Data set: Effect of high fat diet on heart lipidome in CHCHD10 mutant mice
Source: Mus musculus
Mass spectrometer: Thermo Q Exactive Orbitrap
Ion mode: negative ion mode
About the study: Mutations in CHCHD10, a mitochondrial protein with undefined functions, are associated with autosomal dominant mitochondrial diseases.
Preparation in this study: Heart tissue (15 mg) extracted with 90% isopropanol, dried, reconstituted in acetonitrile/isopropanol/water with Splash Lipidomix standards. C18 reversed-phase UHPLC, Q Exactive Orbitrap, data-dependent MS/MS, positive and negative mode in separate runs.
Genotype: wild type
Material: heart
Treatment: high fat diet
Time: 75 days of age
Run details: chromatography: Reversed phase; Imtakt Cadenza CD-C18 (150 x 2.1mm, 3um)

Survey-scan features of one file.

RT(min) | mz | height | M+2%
20.23 | 1161.7370 | 5.1e4 | -
20.23 | 922.5190 | 3.7e4 | -
20.23 | 900.5319 | 3.6e4 | -
20.25 | 857.6767 | 3.8e5 | 17
20.25 | 910.6563 | 3.0e5 | -
20.25 | 866.6288 | 1.6e5 | -
20.25 | 698.5505 | 1.3e5 | 27
20.25 | 952.6294 | 9.2e4 | -
20.25 | 906.5505 | 7.9e4 | -
20.25 | 866.6633 | 5.5e4 | -
20.25 | 839.6387 | 5.4e4 | -
20.25 | 1401.8837 | 4.9e4 | -
20.25 | 925.6668 | 4.0e4 | -
20.25 | 896.6392 | 3.3e4 | -
20.27 | 790.6005 | 3.9e5 | 20
20.27 | 917.6594 | 9.2e4 | -
20.27 | 838.6358 | 4.9e4 | -
20.27 | 798.5960 | 3.7e4 | -
20.27 | 1066.7511 | 3.3e4 | -
20.29 | 816.6139 | 3.3e5 | -
20.29 | 953.6217 | 2.3e5 | 17
20.29 | 902.6251 | 1.7e5 | -
20.29 | 1209.7344 | 1.5e5 | -
20.29 | 868.6077 | 1.2e5 | -
20.29 | 913.5715 | 1.1e5 | -
20.29 | 964.5681 | 9.0e4 | 35
20.29 | 758.6241 | 9.0e4 | -
20.29 | 636.8796 | 7.8e4 | -
20.29 | 970.6103 | 6.6e4 | -
20.29 | 1021.6107 | 6.5e4 | -
20.29 | 271.0550 | 5.0e4 | -
20.29 | 570.9027 | 4.7e4 | -
20.29 | 947.6054 | 4.6e4 | -
20.29 | 649.9545 | 4.3e4 | -
20.29 | 682.5329 | 3.9e4 | -
20.29 | 269.0435 | 3.6e4 | -
20.29 | 652.9477 | 3.4e4 | -
20.31 | 896.5799 | 3.7e5 | 25
20.31 | 807.6168 | 2.1e5 | 48
20.31 | 346.0561 | 6.5e4 | -
20.31 | 852.6558 | 6.3e4 | -
20.31 | 736.5666 | 5.8e4 | -
20.31 | 891.5869 | 5.1e4 | -
20.31 | 981.5557 | 4.1e4 | -
20.31 | 313.1651 | 4.1e4 | -
20.31 | 327.1804 | 4.0e4 | -
20.31 | 962.5663 | 4.0e4 | -
20.31 | 648.9565 | 3.6e4 | -
20.31 | 298.1565 | 3.5e4 | -
20.31 | 943.5944 | 3.4e4 | -
20.31 | 226.9959 | 3.3e4 | -
20.33 | 602.8921 | 1.2e5 | 34
20.33 | 632.8866 | 1.2e5 | -
20.33 | 869.6802 | 8.3e4 | -
20.33 | 1596.1326 | 4.9e4 | -
20.35 | 757.6172 | 2.1e5 | -
20.35 | 1551.2237 | 1.1e5 | 59
20.35 | 601.8961 | 7.5e4 | -
20.35 | 600.8974 | 6.0e4 | -
20.35 | 1574.1483 | 4.2e4 | -
20.35 | 826.6423 | 4.1e4 | -
20.35 | 631.8906 | 3.9e4 | -
20.37 | 231.9318 | 2.8e5 | -
20.37 | 1575.2285 | 1.8e5 | 94
20.37 | 766.5747 | 7.3e4 | -
20.37 | 1591.1891 | 6.0e4 | -
20.37 | 1555.1293 | 5.6e4 | -
20.37 | 455.0141 | 3.9e4 | -
20.37 | 1448.9693 | 3.6e4 | -
20.39 | 1558.1571 | 2.6e5 | 44
20.39 | 886.5390 | 2.3e5 | -
20.39 | 1006.5394 | 1.5e5 | -
20.39 | 872.6406 | 1.4e5 | -
20.39 | 200.6468 | 1.1e5 | -
20.39 | 908.5322 | 1.1e5 | -
20.39 | 989.5097 | 1.0e5 | -
20.39 | 1581.1435 | 9.8e4 | -
20.39 | 989.6595 | 9.2e4 | -
20.39 | 954.5261 | 8.0e4 | -
20.39 | 947.5045 | 6.3e4 | -
20.39 | 1578.1217 | 5.8e4 | -
20.39 | 200.8976 | 5.6e4 | -
20.39 | 1567.1873 | 4.5e4 | -
20.39 | 1531.1310 | 4.4e4 | -
20.39 | 1061.4915 | 4.0e4 | -
20.39 | 1570.1185 | 3.8e4 | -
20.39 | 362.8757 | 3.7e4 | -
20.41 | 865.5724 | 4.4e5 | -
20.41 | 932.5356 | 2.3e5 | -
20.41 | 960.6705 | 4.6e4 | -
20.41 | 950.5083 | 4.5e4 | -
20.43 | 1213.7677 | 4.7e5 | 33
20.43 | 841.5724 | 2.9e5 | -
20.43 | 894.6612 | 2.5e5 | -
20.43 | 740.5613 | 1.7e5 | 13
20.43 | 920.6761 | 9.2e4 | -
20.43 | 965.5103 | 7.9e4 | -
20.43 | 1590.1834 | 6.9e4 | -
20.43 | 965.6604 | 6.0e4 | -
20.43 | 976.5236 | 5.0e4 | -
20.43 | 1556.1382 | 4.8e4 | -
20.43 | 1277.8475 | 4.4e4 | -
20.45 | 914.5515 | 3.6e5 | -
20.45 | 911.6516 | 3.2e5 | 20
20.45 | 862.5368 | 2.4e5 | -
20.45 | 836.5375 | 2.3e5 | -
20.45 | 955.5413 | 1.7e5 | -
20.45 | 900.5521 | 1.3e5 | -
20.45 | 1580.1383 | 1.1e5 | -
20.45 | 1344.1192 | 1.1e5 | 51
20.45 | 930.5243 | 9.4e4 | -
20.45 | 928.5229 | 8.4e4 | -
20.45 | 904.5267 | 8.2e4 | -
20.45 | 1000.5236 | 7.9e4 | -
20.45 | 876.5485 | 7.8e4 | -
20.45 | 909.5388 | 7.2e4 | -
20.45 | 761.5943 | 6.8e4 | -
20.45 | 787.6101 | 6.2e4 | -
20.45 | 903.5274 | 5.9e4 | -
20.45 | 1554.1261 | 5.5e4 | -
20.45 | 949.5284 | 4.5e4 | -
20.45 | 1478.9414 | 3.5e4 | -
20.47 | 868.6450 | 4.5e5 | -
20.47 | 1368.1183 | 1.3e5 | 59
20.47 | 931.5425 | 1.2e5 | -
20.47 | 982.5391 | 1.0e5 | -
20.47 | 809.6017 | 1.0e5 | -
20.47 | 604.5179 | 9.0e4 | -
20.47 | 860.5972 | 8.9e4 | -
20.47 | 979.6365 | 7.9e4 | -
20.47 | 972.5290 | 7.5e4 | -
20.47 | 842.6292 | 7.2e4 | -
20.47 | 999.5284 | 6.8e4 | -
20.47 | 788.6172 | 6.8e4 | -
20.47 | 935.6600 | 5.9e4 | -
20.47 | 1479.9530 | 5.5e4 | -
20.47 | 890.7294 | 5.2e4 | -
20.47 | 971.5143 | 4.9e4 | -
20.47 | 783.6391 | 4.9e4 | -
20.47 | 1235.7474 | 4.8e4 | -
20.47 | 690.4053 | 4.4e4 | -
20.47 | 904.7451 | 4.4e4 | -
20.47 | 998.5129 | 3.9e4 | -
20.47 | 701.5123 | 3.7e4 | -
20.47 | 1017.5134 | 3.4e4 | -
20.49 | 564.5352 | 3.2e5 | -
20.49 | 751.6212 | 8.8e4 | -
20.49 | 709.4595 | 8.2e4 | -
20.49 | 774.5811 | 7.8e4 | -
20.49 | 934.6568 | 6.2e4 | -
20.49 | 850.5613 | 4.8e4 | -
20.49 | 1065.9956 | 4.1e4 | -
20.49 | 667.5170 | 3.4e4 | -
20.51 | 724.5205 | 1.9e5 | -
20.51 | 699.4313 | 6.3e4 | -
20.51 | 1023.5291 | 6.1e4 | -
20.51 | 879.5304 | 5.2e4 | -
20.52 | 689.4025 | 1.1e5 | -
20.52 | 691.3995 | 7.3e4 | -
20.52 | 725.3803 | 4.8e4 | -
20.54 | 820.5872 | 3.5e5 | -
20.54 | 595.5436 | 5.1e4 | -
20.54 | 727.3759 | 4.3e4 | -
20.54 | 410.1623 | 3.8e4 | -
20.54 | 407.1879 | 3.4e4 | -
20.56 | 712.5670 | 1.1e5 | -
20.56 | 790.5769 | 7.0e4 | -
20.56 | 1016.7278 | 6.7e4 | -
20.56 | 778.3590 | 6.0e4 | -
20.56 | 984.5535 | 5.6e4 | -
20.56 | 826.5615 | 5.5e4 | -
20.56 | 1008.5542 | 5.2e4 | -
20.56 | 780.3555 | 5.2e4 | -
20.56 | 693.5321 | 4.0e4 | -
20.58 | 848.5778 | 4.5e5 | -
20.58 | 758.5717 | 2.1e5 | 18
20.58 | 916.5624 | 1.4e5 | -
20.58 | 870.6555 | 1.2e5 | -
20.58 | 957.5580 | 6.2e4 | -
20.58 | 393.1721 | 4.6e4 | -
20.58 | 1025.5448 | 4.3e4 | -
20.58 | 396.1464 | 3.7e4 | -
20.58 | 652.5472 | 3.5e4 | -
20.58 | 910.5531 | 3.4e4 | -
20.60 | 873.5831 | 2.6e5 | -
20.60 | 889.5702 | 2.5e5 | 17
20.60 | 940.5630 | 1.4e5 | -
20.60 | 679.5644 | 1.1e5 | -
20.60 | 762.6042 | 1.1e5 | -
20.60 | 867.5884 | 1.0e5 | -
20.60 | 934.5499 | 4.9e4 | -
20.60 | 851.5188 | 4.1e4 | -
20.60 | 844.5929 | 3.7e4 | -
20.62 | 662.5742 | 9.3e4 | -
20.62 | 590.5509 | 8.7e4 | -
20.62 | 733.5637 | 4.0e4 | -
20.62 | 827.5638 | 3.4e4 | -
20.64 | 990.7114 | 2.5e5 | 23
20.64 | 822.6048 | 2.4e5 | -
20.64 | 797.5911 | 1.9e5 | -
